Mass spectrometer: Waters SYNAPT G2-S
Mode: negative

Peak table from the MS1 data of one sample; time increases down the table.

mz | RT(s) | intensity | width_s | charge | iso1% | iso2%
489.279 | 225 | 2.6e2 | 145 | - | - | -
395.305 | 225 | 2.3e2 | 78 | - | - | -
285.242 | 225 | 2.2e2 | 81 | - | - | -
225.117 | 225 | 1.9e2 | 41 | - | - | -
355.241 | 225 | 1.9e2 | 41 | - | - | -
272.232 | 225 | 1.9e2 | 29 | - | - | -
300.260 | 225 | 1.8e2 | 47 | - | - | -
281.107 | 225 | 1.5e2 | 35 | - | - | -
544.284 | 228 | 3.4e2 | 125 | - | - | -
485.325 | 228 | 3.2e2 | 165 | - | - | -
600.341 | 228 | 3.0e2 | 165 | - | - | -
275.090 | 228 | 2.8e2 | 341 | - | - | -
617.318 | 228 | 2.8e2 | 81 | - | - | -
499.285 | 228 | 2.7e2 | 34 | - | - | -
251.167 | 228 | 2.6e2 | 92 | - | - | -
169.094 | 228 | 2.6e2 | 29 | - | - | -
223.138 | 228 | 2.4e2 | 119 | - | - | -
237.115 | 228 | 2.4e2 | 69 | - | - | -
572.313 | 228 | 2.3e2 | 47 | - | - | -
327.252 | 228 | 2.3e2 | 148 | - | - | -
249.038 | 228 | 2.2e2 | 32 | - | - | -
489.254 | 228 | 2.1e2 | 46 | - | - | -
267.234 | 228 | 2.0e2 | 49 | - | - | -
301.164 | 228 | 1.7e2 | 26 | - | - | -
964.570 | 228 | 1.6e2 | 38 | - | - | -
505.332 | 231 | 3.3e2 | 131 | - | - | -
267.160 | 231 | 2.7e2 | 96 | - | - | -
349.233 | 231 | 2.6e2 | 87 | - | - | -
153.982 | 231 | 2.4e2 | 67 | - | - | -
409.298 | 231 | 2.4e2 | 189 | - | - | -
571.316 | 231 | 2.4e2 | 277 | - | - | -
285.208 | 236 | 3.9e2 | 26 | - | - | -
267.145 | 236 | 3.5e2 | 73 | - | - | -
323.216 | 236 | 3.3e2 | 142 | - | - | -
144.933 | 236 | 3.2e2 | 73 | - | - | -
378.264 | 236 | 3.0e2 | 78 | - | - | -
294.135 | 236 | 2.4e2 | 32 | - | - | -
298.244 | 236 | 2.2e2 | 43 | - | - | -
942.567 | 239 | 3.5e2 | 194 | - | - | -
354.210 | 239 | 2.8e2 | 171 | - | - | -
516.308 | 239 | 2.6e2 | 174 | - | - | -
277.181 | 239 | 2.5e2 | 289 | - | - | -
585.329 | 239 | 2.4e2 | 90 | - | - | -
114.999 | 239 | 1.8e2 | 17 | - | - | -
193.059 | 239 | 1.6e2 | 26 | - | - | -
503.296 | 242 | 3.4e2 | 104 | - | - | -
168.038 | 242 | 3.2e2 | 52 | - | - | -
316.943 | 242 | 3.2e2 | 370 | - | - | -
281.140 | 242 | 3.1e2 | 107 | - | - | -
497.311 | 242 | 2.8e2 | 187 | - | - | -
383.135 | 242 | 2.6e2 | 87 | - | - | -
806.351 | 242 | 2.6e2 | 131 | - | - | -
686.382 | 242 | 2.5e2 | 61 | - | - | -
385.153 | 242 | 2.4e2 | 20 | - | - | -
253.079 | 242 | 2.3e2 | 32 | - | - | -
258.057 | 242 | 2.0e2 | 18 | - | - | -
345.185 | 242 | 2.0e2 | 26 | - | - | -
465.149 | 242 | 2.0e2 | 23 | - | - | -
411.228 | 242 | 1.9e2 | 78 | - | - | -
599.345 | 242 | 1.9e2 | 15 | - | - | -
255.127 | 242 | 1.8e2 | 26 | - | - | -
1017.573 | 245 | 3.2e2 | 192 | - | - | -
413.221 | 245 | 2.9e2 | 67 | - | - | -
471.312 | 245 | 2.7e2 | 93 | - | - | -
197.161 | 245 | 2.7e2 | 35 | - | - | -
243.199 | 245 | 2.6e2 | 171 | - | - | -
297.168 | 245 | 2.6e2 | 61 | - | - | -
286.143 | 245 | 2.6e2 | 110 | - | - | -
209.090 | 245 | 2.5e2 | 87 | - | - | -
215.134 | 245 | 2.1e2 | 84 | - | - | -
225.117 | 245 | 1.9e2 | 18 | - | - | -
253.147 | 248 | 3.8e2 | 177 | - | - | -
382.165 | 248 | 3.8e2 | 21 | - | - | -
1031.498 | 248 | 2.9e2 | 43 | - | - | -
369.164 | 248 | 2.7e2 | 125 | - | - | -
355.188 | 248 | 2.6e2 | 29 | - | - | -
569.270 | 248 | 2.5e2 | 93 | - | - | -
131.002 | 248 | 2.4e2 | 26 | - | - | -
570.313 | 248 | 2.3e2 | 127 | - | - | -
467.283 | 248 | 1.7e2 | 21 | - | - | -
738.436 | 248 | 1.6e2 | 35 | - | - | -
351.245 | 251 | 3.6e2 | 139 | - | - | -
369.292 | 251 | 3.4e2 | 133 | - | - | -
365.191 | 251 | 3.4e2 | 226 | - | - | -
313.170 | 251 | 3.2e2 | 26 | - | - | -
341.135 | 251 | 3.2e2 | 125 | - | - | -
492.322 | 251 | 2.5e2 | 23 | - | - | -
223.103 | 251 | 2.2e2 | 47 | - | - | -
379.203 | 251 | 2.2e2 | 52 | - | - | -
397.147 | 251 | 2.1e2 | 32 | - | - | -
398.218 | 254 | 2.7e2 | 116 | - | - | -
295.152 | 254 | 2.5e2 | 46 | - | - | -
257.177 | 254 | 2.5e2 | 47 | - | - | -
449.295 | 254 | 2.3e2 | 35 | - | - | -
255.161 | 254 | 2.1e2 | 20 | - | - | -
379.171 | 254 | 2.0e2 | 29 | - | - | -
113.937 | 254 | 1.8e2 | 15 | - | - | -
968.586 | 254 | 1.8e2 | 145 | - | - | -
384.924 | 254 | 1.8e2 | 26 | - | - | -
325.138 | 254 | 1.6e2 | 32 | - | - | -
1031.488 | 257 | 3.9e2 | 460 | - | - | -
353.155 | 257 | 3.8e2 | 78 | - | - | -
227.133 | 257 | 3.5e2 | 226 | - | - | -
354.140 | 257 | 3.4e2 | 93 | - | - | -
612.357 | 257 | 3.2e2 | 119 | - | - | -
285.171 | 257 | 2.4e2 | 46 | - | - | -
308.150 | 257 | 2.3e2 | 35 | - | - | -
319.224 | 257 | 2.2e2 | 75 | - | - | -
311.292 | 257 | 2.2e2 | 55 | - | - | -
425.160 | 257 | 2.2e2 | 29 | - | - | -
243.971 | 257 | 2.2e2 | 14 | - | - | -
146.995 | 257 | 2.0e2 | 35 | - | - | -
349.231 | 260 | 2.8e2 | 44 | - | - | -
371.234 | 260 | 2.6e2 | 338 | - | - | -
323.164 | 260 | 2.5e2 | 52 | - | - | -
222.045 | 260 | 2.4e2 | 35 | - | - | -
648.329 | 260 | 2.0e2 | 96 | - | - | -
224.061 | 260 | 2.0e2 | 38 | - | - | -
493.334 | 260 | 1.9e2 | 32 | - | - | -
368.229 | 260 | 1.7e2 | 46 | - | - | -
299.145 | 260 | 1.6e2 | 23 | - | - | -
343.205 | 265 | 3.6e2 | 178 | - | - | -
322.209 | 265 | 3.3e2 | 305 | - | - | -
242.085 | 265 | 2.8e2 | 503 | - | - | -
269.140 | 265 | 2.4e2 | 131 | - | - | -
167.116 | 265 | 2.3e2 | 41 | - | - | -
197.124 | 265 | 2.3e2 | 23 | - | - | -
474.266 | 265 | 2.2e2 | 17 | - | - | -
365.149 | 265 | 2.1e2 | 38 | - | - | -
492.964 | 265 | 2.0e2 | 23 | - | - | -
455.229 | 265 | 1.6e2 | 23 | - | - | -
384.150 | 268 | 3.9e2 | 235 | - | - | -
383.306 | 268 | 3.5e2 | 142 | - | - | -
310.925 | 268 | 2.8e2 | 148 | - | - | -
357.149 | 268 | 2.6e2 | 21 | - | - | -
338.200 | 268 | 2.5e2 | 14 | - | - | -
239.069 | 268 | 2.5e2 | 24 | - | - | -
245.087 | 268 | 2.4e2 | 81 | - | - | -
124.051 | 268 | 2.3e2 | 131 | - | - | -
441.185 | 268 | 2.2e2 | 61 | - | - | -
459.308 | 268 | 2.2e2 | 49 | - | - | -
195.036 | 268 | 1.8e2 | 52 | - | - | -
355.278 | 268 | 1.8e2 | 32 | - | - | -
116.932 | 271 | 3.8e2 | 87 | - | - | -
380.262 | 271 | 3.6e2 | 209 | - | - | -
181.060 | 271 | 2.9e2 | 145 | - | - | -
354.196 | 271 | 2.8e2 | 171 | - | - | -
179.045 | 271 | 2.7e2 | 52 | - | - | -
229.149 | 271 | 2.6e2 | 75 | - | - | -
323.154 | 271 | 2.4e2 | 38 | - | - | -
614.358 | 271 | 2.3e2 | 152 | - | - | -
239.096 | 271 | 1.7e2 | 38 | - | - | -
283.967 | 271 | 1.6e2 | 35 | - | - | -
519.346 | 274 | 3.6e2 | 92 | - | - | -
263.166 | 274 | 3.0e2 | 113 | - | - | -
498.284 | 274 | 2.3e2 | 93 | - | - | -
1032.492 | 274 | 2.2e2 | 90 | - | - | -
337.232 | 274 | 2.1e2 | 43 | - | - | -
730.390 | 274 | 2.0e2 | 84 | - | - | -
274.982 | 274 | 1.7e2 | 50 | - | - | -
223.068 | 274 | 1.7e2 | 38 | - | - | -
492.336 | 277 | 3.8e2 | 408 | - | - | -
171.074 | 277 | 2.6e2 | 67 | - | - | -
269.250 | 277 | 2.4e2 | 64 | - | - | -
269.176 | 277 | 2.2e2 | 99 | - | - | -
510.291 | 277 | 1.9e2 | 26 | - | - | -
249.979 | 277 | 1.7e2 | 29 | - | - | -
1065.560 | 280 | 3.1e2 | 159 | - | - | -
351.182 | 280 | 2.4e2 | 41 | - | - | -
397.320 | 283 | 3.3e2 | 151 | - | - | -
533.358 | 283 | 3.2e2 | 145 | - | - | -
202.036 | 283 | 2.5e2 | 219 | - | - | -
187.048 | 283 | 2.4e2 | 111 | - | - | -
492.325 | 283 | 2.4e2 | 41 | - | - | -
214.150 | 283 | 2.1e2 | 21 | - | - | -
641.335 | 283 | 1.9e2 | 64 | - | - | -
309.204 | 283 | 1.7e2 | 64 | - | - | -
297.167 | 286 | 2.9e2 | 46 | - | - | -
171.991 | 286 | 2.9e2 | 142 | - | - | -
337.177 | 286 | 2.9e2 | 128 | - | - | -
260.110 | 286 | 2.8e2 | 163 | - | - | -
395.305 | 286 | 2.7e2 | 79 | - | - | -
386.186 | 286 | 2.5e2 | 66 | - | - | -
287.149 | 286 | 2.2e2 | 70 | - | - | -
413.220 | 286 | 2.1e2 | 105 | - | - | -
951.601 | 286 | 2.1e2 | 102 | - | - | -
620.976 | 286 | 2.0e2 | 26 | - | - | -
249.118 | 289 | 3.4e2 | 98 | - | - | -
186.120 | 289 | 3.3e2 | 105 | - | - | -
313.199 | 289 | 3.0e2 | 163 | - | - | -
152.988 | 289 | 2.7e2 | 203 | - | - | -
169.095 | 289 | 2.2e2 | 84 | - | - | -
281.139 | 289 | 2.0e2 | 67 | - | - | -
223.033 | 289 | 1.8e2 | 29 | - | - | -
433.173 | 294 | 3.0e2 | 140 | - | - | -
196.068 | 294 | 2.6e2 | 113 | - | - | -
209.099 | 294 | 2.3e2 | 26 | - | - | -
299.199 | 294 | 1.9e2 | 29 | - | - | -
93.058 | 294 | 1.8e2 | 40 | - | - | -
210.046 | 294 | 1.8e2 | 37 | - | - | -
